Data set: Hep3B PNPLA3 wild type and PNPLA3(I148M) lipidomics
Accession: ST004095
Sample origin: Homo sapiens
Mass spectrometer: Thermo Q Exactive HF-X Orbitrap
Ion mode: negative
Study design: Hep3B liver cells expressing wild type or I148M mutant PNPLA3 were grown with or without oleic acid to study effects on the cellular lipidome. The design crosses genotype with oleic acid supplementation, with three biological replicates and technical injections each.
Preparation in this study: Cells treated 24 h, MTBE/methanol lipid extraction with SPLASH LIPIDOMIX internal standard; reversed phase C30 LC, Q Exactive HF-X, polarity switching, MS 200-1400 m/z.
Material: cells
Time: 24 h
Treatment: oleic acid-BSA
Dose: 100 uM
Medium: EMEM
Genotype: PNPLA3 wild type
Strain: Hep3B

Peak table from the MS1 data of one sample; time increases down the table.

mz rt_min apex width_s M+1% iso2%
791.612 16.06 4.9e4 21 - -
824.713 16.06 4.9e4 17 - -
701.509 16.06 4.8e4 16 - -
1277.845 16.06 4.6e4 9 74 -
699.496 16.08 6.1e4 27 - -
1055.732 16.08 5.5e4 10 78 -
1520.850 16.08 5.1e4 6 - -
1060.751 16.08 4.6e4 7 - -
717.613 16.08 4.4e4 24 - -
632.598 16.09 3.0e5 5 43 -
668.576 16.09 2.7e5 6 44 40
1451.861 16.09 2.7e5 5 81 39
1337.866 16.09 1.1e5 10 88 -
214.379 16.09 9.3e4 12 - -
818.591 16.09 7.0e4 17 - -
1470.364 16.09 4.7e4 4 82 -
695.595 16.10 2.5e5 6 48 -
1004.725 16.10 1.6e5 6 61 -
792.584 16.10 1.4e5 5 43 -
936.671 16.10 1.2e5 20 70 31
407.169 16.10 9.3e4 28 - -
713.537 16.10 4.4e4 30 - -
764.641 16.10 4.2e4 6 - -
776.603 16.12 3.9e5 6 35 -
834.622 16.12 3.1e5 23 47 17
844.607 16.12 2.8e5 29 48 24
708.615 16.12 2.8e5 5 35 -
922.661 16.12 2.3e5 6 48 19
808.668 16.12 7.4e4 6 - -
799.654 16.12 4.2e4 8 - -
890.588 16.14 2.0e5 7 49 -
662.610 16.14 1.3e5 5 40 -
912.670 16.14 8.6e4 35 - -
1264.775 16.14 8.6e4 6 - -
1150.783 16.14 6.8e4 5 - -
958.576 16.14 5.7e4 5 - -
769.624 16.14 4.5e4 5 - -
829.644 16.14 4.3e4 16 - -
736.585 16.15 8.3e4 51 - -
660.594 16.15 5.5e4 5 - -
1274.796 16.17 6.2e4 5 106 -
742.633 16.17 5.7e4 47 - -
752.603 16.18 9.9e4 6 51 -
684.616 16.18 6.5e4 7 - -
1510.935 16.18 4.9e4 4 84 -
696.616 16.19 9.6e4 5 51 -
694.597 16.19 4.7e4 9 - -
840.574 16.19 4.7e4 10 58 -
760.609 16.21 2.4e5 6 54 -
692.620 16.21 2.0e5 6 53 -
764.603 16.21 1.8e5 6 49 19
1307.857 16.24 1.0e5 5 64 -
778.640 16.24 8.7e4 10 30 -
214.382 16.24 5.8e4 9 - -
640.590 16.27 7.0e4 5 43 -
708.577 16.27 5.9e4 5 - -
996.668 16.27 4.6e4 15 - -
772.608 16.28 2.6e5 4 54 -
868.689 16.28 1.2e5 6 47 -
799.666 16.28 1.2e5 12 65 -
606.583 16.28 1.0e5 8 - -
629.443 16.28 5.6e4 32 - -
830.676 16.28 5.6e4 5 - -
704.621 16.30 3.8e5 5 49 13
927.675 16.30 3.2e5 16 42 14
1061.638 16.30 1.3e5 23 - -
710.627 16.30 8.9e4 5 48 -
642.560 16.30 8.7e4 9 46 49
857.774 16.30 6.9e4 9 - -
221.879 16.30 5.3e4 44 - -
670.583 16.30 4.3e4 7 - -
995.662 16.31 9.6e4 16 - -
778.617 16.31 7.7e4 4 55 -
894.621 16.31 6.8e4 7 - -
874.664 16.31 6.1e4 17 48 -
857.579 16.31 5.8e4 13 - -
798.658 16.33 1.6e5 14 - -
831.605 16.33 7.2e4 29 - -
634.578 16.33 6.1e4 5 - -
748.617 16.33 4.7e4 16 - -
326.188 16.33 4.2e4 51 - -
1034.737 16.34 2.7e5 7 60 23
734.592 16.34 7.8e4 6 - -
1197.612 16.34 4.3e4 14 59 -
666.605 16.36 9.1e4 8 44 -
1051.827 16.36 8.3e4 6 65 -
778.638 16.36 5.5e4 3 - -
1063.649 16.36 5.2e4 14 - -
983.840 16.37 1.6e5 7 58 21
850.633 16.37 1.5e5 7 47 -
1221.819 16.39 7.4e4 7 94 -
1134.787 16.42 2.9e5 6 79 29
509.494 16.42 2.7e5 122 39 9
1316.768 16.42 2.0e5 6 72 32
1170.765 16.42 1.4e5 6 62 52
667.552 16.42 1.0e5 10 - -
812.620 16.42 9.0e4 9 - -
1384.755 16.42 8.1e4 5 61 -
299.259 16.42 6.4e4 6 - -
271.228 16.42 5.6e4 10 - -
1264.753 16.42 5.6e4 5 107 -
1197.784 16.42 4.9e4 5 73 -
527.338 16.42 4.4e4 5 - -
527.467 16.43 2.6e5 10 33 -
737.576 16.43 1.8e5 6 48 -
499.435 16.43 1.8e5 11 37 -
481.332 16.43 1.7e5 10 40 -
479.161 16.43 1.1e5 12 - -
831.609 16.43 1.1e5 5 - -
221.155 16.43 9.0e4 9 - -
611.562 16.43 6.6e4 10 - -
277.145 16.43 6.0e4 9 - -
485.420 16.43 5.8e4 12 - -
362.941 16.43 5.5e4 12 - -
513.451 16.43 5.2e4 14 51 -
1310.750 16.43 5.0e4 5 - -
1044.757 16.43 5.0e4 5 70 -
1332.738 16.43 4.3e4 5 100 -
495.478 16.45 3.0e5 96 36 -
481.162 16.45 1.8e5 11 18 16
555.499 16.45 1.7e5 11 39 -
583.531 16.45 1.2e5 9 31 -
236.105 16.45 9.7e4 10 - -
368.961 16.45 8.0e4 20 - -
239.092 16.45 6.8e4 16 - -
248.945 16.45 6.6e4 17 - -
682.593 16.45 6.1e4 8 31 -
541.483 16.45 4.9e4 41 43 -
457.388 16.45 4.8e4 10 - -
683.540 16.45 4.5e4 5 63 94
760.608 16.46 3.7e5 5 50 -
228.905 16.46 2.2e5 52 - -
250.964 16.46 9.6e4 16 - -
885.706 16.46 7.9e4 22 57 -
646.616 16.46 6.2e4 5 - -
249.035 16.46 4.3e4 8 - -
910.660 16.48 1.6e5 7 64 -
248.890 16.48 5.5e4 12 - -
632.599 16.49 1.6e5 5 39 -
695.596 16.49 8.9e4 5 55 -
796.668 16.49 6.2e4 7 - -
874.701 16.51 1.8e5 6 53 -
668.578 16.51 1.3e5 6 47 36
898.699 16.51 7.7e4 6 63 -
939.679 16.51 7.3e4 21 - -
1291.862 16.52 8.9e4 6 81 27
711.560 16.52 8.7e4 13 38 -
274.977 16.52 4.8e4 14 - -
834.679 16.54 2.9e5 17 29 7
779.550 16.54 5.1e4 5 - -
708.615 16.55 4.9e4 5 - -
730.577 16.57 1.5e5 9 53 -
776.604 16.57 5.1e4 5 - -
1166.771 16.57 4.4e4 10 53 -
824.618 16.58 1.7e5 8 60 -
786.603 16.58 9.5e4 11 49 -
770.574 16.58 5.5e4 8 - -
348.954 16.58 4.5e4 15 - -
720.589 16.58 4.3e4 8 - -
795.588 16.60 4.4e4 11 - -
756.592 16.61 4.1e5 7 46 -
1191.781 16.61 7.9e4 13 78 -
242.995 16.61 5.6e4 9 - -
624.594 16.63 2.3e5 6 39 -
244.985 16.63 1.4e5 361 - -
728.642 16.63 1.3e5 5 - -
734.593 16.63 9.6e4 7 - -
1165.766 16.63 8.6e4 11 - -
666.604 16.65 1.7e5 5 - -
796.630 16.65 1.3e5 5 - -
894.661 16.65 7.8e4 20 61 -
848.616 16.65 7.8e4 9 75 -
1397.887 16.65 6.5e4 8 - -
486.997 16.65 5.7e4 82 - -
302.833 16.65 5.5e4 7 - -
297.243 16.65 4.8e4 15 - -
1340.241 16.66 2.9e5 5 87 -
778.659 16.66 2.5e5 5 60 -
687.342 16.66 2.2e5 3 - -
697.960 16.66 2.2e5 3 - -
214.378 16.66 1.9e5 5 - -
241.996 16.66 1.2e5 47 - -
688.332 16.66 1.1e5 3 - -
766.756 16.66 1.1e5 4 - -
714.625 16.66 1.1e5 7 - -
754.532 16.66 9.3e4 5 - -
760.223 16.66 9.2e4 4 - -
710.649 16.66 8.2e4 6 - -
718.616 16.66 8.0e4 4 - -
478.163 16.66 5.7e4 5 - -
728.541 16.66 5.2e4 5 - -
1330.212 16.67 1.7e5 5 94 77
1086.729 16.67 1.1e5 6 - -
654.605 16.67 9.9e4 7 - -
972.738 16.67 8.8e4 4 60 -
831.596 16.67 8.8e4 28 - -
786.660 16.67 8.6e4 18 - -
214.382 16.67 7.9e4 9 - -
726.542 16.67 6.4e4 5 - -
227.092 16.67 6.2e4 13 - -
229.906 16.67 5.5e4 11 - -
387.102 16.67 5.2e4 8 - -
595.569 16.67 4.9e4 9 - -
789.548 16.67 4.3e4 13 - -
722.591 16.69 9.3e4 7 - -
760.542 16.69 8.4e4 6 - -
1194.808 16.69 7.3e4 4 - -
747.616 16.70 1.9e5 57 - -
836.617 16.72 2.7e5 6 55 22
1049.638 16.72 8.6e4 15 - -
637.590 16.72 6.0e4 19 - -
850.634 16.72 5.3e4 4 - -
940.671 16.73 1.0e5 5 51 -
649.514 16.73 7.3e4 46 - -
1001.843 16.73 5.9e4 4 - -
1059.891 16.75 1.2e5 6 58 27
991.902 16.75 1.1e5 6 74 31
826.678 16.75 1.0e5 5 68 -
781.609 16.75 9.0e4 19 - -
719.586 16.75 7.9e4 16 - -
748.613 16.75 6.3e4 8 - -
839.620 16.75 5.2e4 6 - -
785.652 16.78 1.9e5 18 - -
1182.809 16.78 9.4e4 6 69 -
1096.857 16.78 9.0e4 77 - -
732.591 16.78 6.8e4 8 - -
723.593 16.78 6.0e4 11 - -
758.607 16.79 1.8e5 8 41 -
950.691 16.79 1.1e5 6 47 -
981.651 16.81 1.6e5 18 60 -
640.580 16.81 5.9e4 6 - -
678.549 16.81 5.1e4 31 - -
900.653 16.81 4.8e4 9 - -
835.646 16.82 4.4e4 16 - -
780.582 16.84 3.4e5 5 42 -
752.641 16.84 8.2e4 5 - -
1117.624 16.84 5.7e4 17 47 -
698.631 16.84 4.3e4 9 - -
385.939 16.84 4.2e4 8 - -
741.652 16.85 1.1e5 6 - -
708.608 16.87 6.1e4 8 - -
705.577 16.87 5.8e4 22 51 -
1083.763 16.90 2.2e5 10 - -
809.639 16.90 1.0e5 7 68 -
677.545 16.90 1.0e5 93 - -
796.630 16.90 5.1e4 8 - -
764.607 16.90 4.8e4 8 - -
274.977 16.90 4.4e4 31 - -
1194.810 16.93 1.7e5 9 64 29
894.620 16.93 1.4e5 7 62 18
1057.749 16.93 6.9e4 11 74 -
824.619 16.93 5.7e4 9 - -
962.608 16.93 4.9e4 7 - -
873.705 16.93 4.5e4 5 - -
348.954 16.93 4.4e4 32 - -
728.643 16.93 4.3e4 11 - -
706.636 16.95 3.4e5 5 51 10
774.623 16.95 3.3e5 5 45 11
748.608 16.95 2.7e5 5 59 13
680.620 16.95 2.3e5 5 47 15
1084.767 16.95 1.6e5 10 35 14
696.610 16.95 7.3e4 5 55 -
806.587 16.95 4.2e4 9 - -
812.585 16.96 4.3e4 55 - -
300.096 16.97 1.3e5 109 - -
242.994 16.97 4.6e4 43 - -
520.910 16.99 1.2e5 52 - -
874.634 17.00 3.5e5 6 55 -
848.654 17.02 1.3e5 5 64 -
810.682 17.04 2.8e5 6 58 -
873.677 17.04 1.7e5 6 63 26
992.664 17.04 1.3e5 6 64 28
970.668 17.04 5.0e4 6 - -
766.618 17.05 1.7e5 5 74 -
876.646 17.05 1.3e5 8 38 -
771.639 17.05 1.2e5 7 39 -
265.148 17.05 4.9e4 22 - -
297.059 17.05 4.4e4 38 - -
1097.860 17.05 4.4e4 26 - -
806.598 17.07 4.2e5 7 61 23
698.631 17.07 1.3e5 5 39 -
214.376 17.07 9.6e4 9 - -
1411.904 17.07 8.8e4 7 83 61
920.676 17.07 7.5e4 20 - -
778.653 17.07 7.3e4 5 - -
984.735 17.07 5.5e4 12 - -
701.511 17.07 4.9e4 9 - -
953.694 17.08 1.6e5 19 87 22
778.612 17.08 1.1e5 6 43 -
825.687 17.08 5.7e4 21 58 -
1021.682 17.08 5.4e4 19 73 -
402.985 17.10 4.6e4 17 - -
212.964 17.10 4.2e4 27 - -
868.605 17.11 8.7e4 8 - -
983.732 17.11 6.6e4 14 - -
736.583 17.11 6.5e4 7 - -
1224.819 17.11 4.7e4 4 - -
705.576 17.11 4.3e4 29 - -
1009.748 17.16 3.1e5 8 62 23
762.601 17.16 2.0e5 6 52 18
843.593 17.16 8.7e4 32 - -
723.626 17.17 8.1e4 6 51 -
848.694 17.17 5.6e4 12 - -
736.613 17.19 2.4e5 6 53 13
696.608 17.19 8.7e4 6 64 47
668.621 17.21 2.6e5 6 50 -
769.570 17.22 1.1e5 139 - -
918.617 17.24 1.2e5 6 65 -
888.670 17.25 3.3e5 22 59 -
794.633 17.25 2.6e5 57 31 -
872.639 17.25 1.2e5 18 55 -
1035.764 17.25 8.8e4 9 73 -
778.637 17.25 7.3e4 12 - -
982.672 17.25 5.9e4 15 86 -
567.536 17.25 5.7e4 69 - -
986.607 17.25 5.2e4 4 - -
694.634 17.27 2.6e5 5 47 -
523.510 17.27 2.0e5 172 - -
820.645 17.27 1.1e5 17 - -
973.671 17.27 8.2e4 16 - -
891.671 17.27 6.6e4 15 - -
930.688 17.28 8.3e4 13 - -
876.644 17.30 1.4e5 5 - -
1001.841 17.30 9.5e4 6 70 64
897.679 17.30 9.3e4 21 - -
1742.367 17.30 5.8e4 6 - -
1261.596 17.30 4.8e4 21 - -
1008.896 17.30 4.5e4 5 - -
1059.890 17.31 2.1e5 5 58 27
991.901 17.31 2.1e5 7 67 26
1029.869 17.31 1.2e5 13 38 -
990.654 17.31 1.1e5 14 30 -
859.769 17.31 9.9e4 14 - -
1674.381 17.31 8.3e4 12 115 70
821.649 17.31 7.0e4 12 - -
1125.848 17.31 5.7e4 5 112 -
911.706 17.31 5.3e4 15 - -
788.618 17.31 4.4e4 5 - -
815.604 17.33 1.7e5 153 22 -
1057.636 17.33 1.1e5 16 63 -
943.653 17.33 1.0e5 14 73 29
214.378 17.33 8.4e4 13 - -
770.574 17.33 7.4e4 45 - -
1011.640 17.33 6.2e4 15 78 -
1109.646 17.33 4.7e4 15 - -
985.637 17.33 4.3e4 19 - -
511.473 17.33 4.3e4 29 - -
712.646 17.34 2.2e5 5 38 -
780.634 17.34 2.0e5 5 45 -
849.662 17.34 1.6e5 15 - -
1131.640 17.34 1.4e5 17 65 21
685.506 17.34 8.2e4 56 35 -
811.582 17.34 7.9e4 150 - -
917.650 17.34 6.7e4 17 - -
877.687 17.34 5.6e4 13 - -
1267.616 17.34 5.4e4 14 - -
1079.628 17.34 5.2e4 17 64 -
595.567 17.34 4.9e4 7 - -
974.675 17.34 4.8e4 18 84 -
898.684 17.34 4.5e4 18 - -
869.608 17.34 4.2e4 5 - -
979.694 17.34 4.2e4 5 - -
1208.826 17.36 3.3e5 5 70 31
1063.654 17.36 2.6e5 17 53 -
989.650 17.36 1.7e5 16 - -
896.676 17.36 1.5e5 20 - -
1193.610 17.36 8.0e4 12 54 -
1125.622 17.36 7.7e4 19 74 -
945.728 17.36 6.8e4 13 62 -
867.085 17.36 6.6e4 10 - -
852.390 17.36 6.3e4 9 - -
757.647 17.36 5.2e4 23 - -
1743.373 17.36 5.1e4 11 - -
1276.810 17.36 4.5e4 5 - -
912.711 17.36 4.2e4 14 - -
664.625 17.37 3.0e5 5 45 -
732.613 17.37 1.6e5 4 42 -
863.704 17.37 1.0e5 16 - -
1200.630 17.37 5.2e4 17 - -
634.614 17.39 3.1e5 7 38 -
697.610 17.39 3.0e5 6 50 16
876.683 17.39 9.6e4 19 - -
713.538 17.39 5.9e4 32 - -
670.591 17.40 3.9e5 6 48 35
794.596 17.40 5.8e4 8 - -
795.592 17.40 5.5e4 23 - -
1041.659 17.40 4.5e4 18 - -
668.621 17.42 1.7e5 5 - -
826.633 17.42 1.6e5 7 46 23
710.628 17.42 1.4e5 5 48 -
778.614 17.42 1.2e5 4 49 -
1199.629 17.42 9.6e4 19 - -
736.612 17.42 6.6e4 5 48 -
862.654 17.45 5.8e4 25 - -
850.669 17.45 5.5e4 13 54 -
1310.121 17.46 3.9e5 6 97 49
1378.108 17.48 1.3e5 6 89 48
1290.153 17.48 7.7e4 5 91 -
662.609 17.48 6.9e4 5 - -
888.722 17.48 5.7e4 12 - -
